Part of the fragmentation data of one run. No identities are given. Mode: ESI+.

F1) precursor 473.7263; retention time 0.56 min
437.8837; 7 / 430.6900; 6 / 425.1479; 7 / 389.1775; 48 / 388.6719; 100 / 379.6649; 11 /
349.1597; 13 / 342.6639; 12 / 337.1804; 9 / 307.1131; 6 / 306.1416; 6 / 298.9868; 7 /
297.1439; 7 / 286.1527; 10 / 285.1798; 6 / 270.1496; 6 / 258.1119; 6 / 254.0648; 8 /
247.1278; 6 / 245.0868; 9 / 228.1291; 7 / 227.1022; 14 / 197.0333; 6 / 184.1022; 6 /
177.0856; 13 / 172.1006; 7 / 171.1134; 20 / 168.0947; 9 / 159.0804; 11 / 146.0641; 8 /
145.0504; 6 / 143.1167; 60 / 142.0236; 9 / 129.1005; 6 / 86.0954; 24 / 84.0426; 13

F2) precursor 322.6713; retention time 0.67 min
321.1238; 12 / 317.0911; 15 / 314.6966; 24 / 299.9135; 10 / 299.7079; 14 / 299.0945; 28 /
298.1090; 12 / 288.1488; 12 / 280.1709; 12 / 239.1219; 10 / 238.0885; 13 / 223.1508; 18 /
218.0445; 12 / 204.1177; 13 / 203.0743; 11 / 190.0464; 11 / 182.0828; 24 / 174.0953; 12 /
173.0449; 12 / 171.1119; 21 / 171.0790; 14 / 159.0794; 13 / 143.1156; 100 / 130.0917; 12 /
129.0660; 11 / 122.1370; 15 / 116.0660; 10 / 112.0831; 18 / 111.0776; 12 / 110.0807; 12 /
100.0524; 15 / 86.0951; 60 / 86.0611; 10 / 85.0466; 10 / 84.0773; 10 / 84.0404; 20

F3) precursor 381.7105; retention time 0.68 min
381.7112; 7 / 373.2044; 4 / 368.1937; 3 / 367.2050; 4 / 361.1976; 3 / 359.2033; 3 /
300.1817; 7 / 292.1264; 5 / 275.1033; 5 / 260.1456; 3 / 240.1362; 13 / 239.1496; 6 /
235.1478; 3 / 227.1091; 3 / 216.1371; 5 / 215.1369; 27 / 181.0965; 17 / 169.0633; 3 /
147.0415; 3 / 139.0822; 4 / 137.0804; 6 / 136.0754; 100 / 130.1029; 3 / 130.0667; 4 /
129.1016; 16 / 128.0805; 3 / 120.0786; 5 / 119.0491; 11 / 110.0658; 3 / 107.0494; 3 /
102.0540; 3 / 101.0694; 5 / 91.0528; 6 / 86.0923; 7 / 84.0766; 11 / 84.0434; 10

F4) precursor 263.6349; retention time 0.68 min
251.1501; 8 / 234.1236; 4 / 232.1169; 4 / 228.1189; 5 / 227.1125; 42 / 210.1056; 7 /
209.0921; 3 / 207.1104; 3 / 203.1080; 2 / 199.1119; 7 / 190.1333; 3 / 189.0760; 2 /
181.1061; 2 / 178.1346; 3 / 169.0534; 9 / 168.0968; 2 / 166.0625; 9 / 157.1318; 5 /
156.0781; 5 / 150.0393; 2 / 144.1221; 2 / 143.1175; 5 / 141.0672; 5 / 138.0612; 2 /
124.0479; 2 / 122.0959; 2 / 113.0702; 3 / 111.0702; 3 / 110.0707; 100 / 102.0524; 8 /
93.0456; 7 / 93.0303; 2 / 86.0957; 30 / 85.0385; 2 / 84.0430; 75 / 83.0594; 8

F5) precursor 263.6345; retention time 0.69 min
255.1318; 3 / 254.1539; 4 / 251.1475; 9 / 244.1605; 3 / 235.1242; 2 / 234.1226; 4 /
232.1185; 3 / 229.1238; 2 / 228.1202; 5 / 227.1126; 59 / 219.1064; 3 / 210.1031; 4 /
209.1013; 5 / 199.1142; 14 / 183.1271; 2 / 171.1103; 3 / 170.0610; 3 / 169.0596; 7 /
166.0591; 5 / 157.1343; 5 / 156.0778; 3 / 143.1189; 4 / 142.0678; 2 / 141.0626; 9 /
138.0657; 4 / 113.0699; 4 / 110.0705; 99 / 103.0585; 3 / 102.0530; 12 / 95.0607; 2 /
90.0539; 4 / 87.1016; 2 / 86.0952; 29 / 85.0449; 6 / 84.0435; 100 / 83.0587; 4

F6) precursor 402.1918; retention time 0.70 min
394.1974; 10 / 393.1831; 36 / 385.1732; 18 / 384.6694; 17 / 384.1782; 13 / 376.1781; 9 /
373.1870; 9 / 344.1388; 14 / 332.1425; 51 / 327.1779; 17 / 314.6628; 10 / 314.1301; 9 /
306.1652; 14 / 296.1244; 21 / 258.1427; 29 / 252.2012; 11 / 240.1361; 14 / 235.0921; 40 /
217.1048; 18 / 217.0819; 16 / 199.1088; 10 / 187.1100; 19 / 185.0909; 24 / 173.0913; 21 /
169.0616; 8 / 167.0823; 18 / 149.0625; 15 / 148.0581; 100 / 139.0836; 11 / 130.0470; 37 /
129.1038; 30 / 127.0854; 10 / 102.0574; 30 / 101.1037; 13 / 84.0790; 83 / 84.0434; 42

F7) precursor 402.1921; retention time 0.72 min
373.1765; 10 / 355.1966; 9 / 334.1445; 7 / 332.1525; 7 / 328.1661; 5 / 327.1642; 9 /
314.1212; 6 / 305.6657; 7 / 301.1351; 5 / 300.1469; 6 / 299.1413; 26 / 247.1304; 7 /
245.1295; 5 / 239.1038; 28 / 235.0932; 9 / 230.1803; 7 / 217.0773; 6 / 199.0859; 8 /
199.0687; 6 / 197.1167; 6 / 193.0913; 6 / 148.0594; 24 / 139.0778; 5 / 137.0787; 8 /
136.0753; 100 / 130.0485; 12 / 129.0991; 11 / 129.0710; 5 / 119.0496; 12 / 116.0320; 5 /
115.0898; 5 / 102.0529; 11 / 91.0527; 10 / 85.0269; 6 / 84.0794; 19 / 84.0463; 11

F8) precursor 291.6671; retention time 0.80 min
288.1555; 15 / 284.1276; 10 / 284.0949; 8 / 271.1348; 10 / 260.1479; 28 / 257.9402; 10 /
254.1541; 12 / 248.0806; 12 / 245.0473; 12 / 240.1335; 37 / 240.0872; 12 / 239.0976; 9 /
237.1452; 12 / 222.1157; 12 / 219.1329; 10 / 217.8196; 8 / 215.1396; 64 / 201.1264; 11 /
195.0802; 8 / 143.1194; 9 / 132.1030; 10 / 131.0833; 10 / 129.1009; 100 / 129.0656; 26 /
118.0865; 21 / 116.0683; 18 / 116.0515; 9 / 112.0864; 12 / 101.0734; 10 / 96.0792; 11 /
86.0944; 13 / 85.0842; 9 / 85.0483; 13 / 84.9575; 10 / 84.0775; 25 / 84.0419; 72

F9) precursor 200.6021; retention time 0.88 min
173.1246; 17 / 167.0623; 5 / 166.0836; 7 / 166.0569; 14 / 160.9629; 4 / 158.9495; 4 /
156.0762; 8 / 155.0779; 3 / 146.9518; 3 / 128.9454; 19 / 121.0785; 5 / 120.0804; 100 /
119.0662; 3 / 118.0720; 9 / 115.9799; 5 / 110.9137; 4 / 110.0696; 58 / 104.0628; 14 /
93.0673; 13 / 86.0969; 5

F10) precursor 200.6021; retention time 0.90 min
173.1240; 5 / 171.0506; 7 / 167.0964; 4 / 167.0664; 10 / 166.0876; 6 / 166.0580; 34 /
162.1022; 22 / 158.9652; 10 / 157.1061; 10 / 153.1014; 7 / 138.0592; 14 / 128.9491; 23 /
121.0851; 11 / 120.0791; 100 / 111.0853; 8 / 110.0714; 73 / 104.0635; 27 / 93.0685; 7 /
84.0775; 9 / 84.0414; 8

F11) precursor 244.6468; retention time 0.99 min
229.1463; 4 / 227.9968; 5 / 226.1595; 6 / 217.1357; 34 / 212.0856; 8 / 197.0906; 100 /
193.9092; 8 / 185.9351; 9 / 154.0710; 7 / 147.1115; 16 / 147.0706; 9 / 131.0688; 7 /
130.1056; 9 / 130.0854; 10 / 129.1004; 10 / 121.0836; 11 / 120.0788; 53 / 116.0685; 17 /
110.0670; 9 / 95.0211; 9 / 84.0770; 5

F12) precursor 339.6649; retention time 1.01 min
311.1534; 4 / 300.1177; 6 / 286.1507; 4 / 275.1050; 6 / 253.1286; 4 / 238.1204; 24 /
235.1208; 5 / 205.0927; 5 / 204.0775; 5 / 177.1009; 60 / 175.9538; 5 / 172.1121; 4 /
171.1074; 8 / 171.0748; 5 / 165.0549; 4 / 159.0751; 4 / 159.0120; 4 / 158.0940; 6 /
154.0546; 4 / 148.0710; 4 / 143.1142; 4 / 143.0824; 11 / 141.0654; 8 / 138.0569; 4 /
130.0662; 6 / 127.0391; 5 / 121.0843; 6 / 120.0808; 100 / 118.0670; 5 / 116.0671; 4 /
112.0849; 5 / 110.0650; 9 / 98.0597; 4 / 90.0536; 4 / 86.0580; 58 / 84.0466; 4

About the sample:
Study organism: Homo sapiens
Mass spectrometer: maXis
Setting: aerobic
Material: culture supernatant
Extract: SPE, 100% methanol elution
Medium: brain heart infusion broth
Strain: Klebsiella oxytoca MIT 10-5248
Method: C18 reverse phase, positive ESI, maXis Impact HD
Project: HMP cultures full set
MassIVE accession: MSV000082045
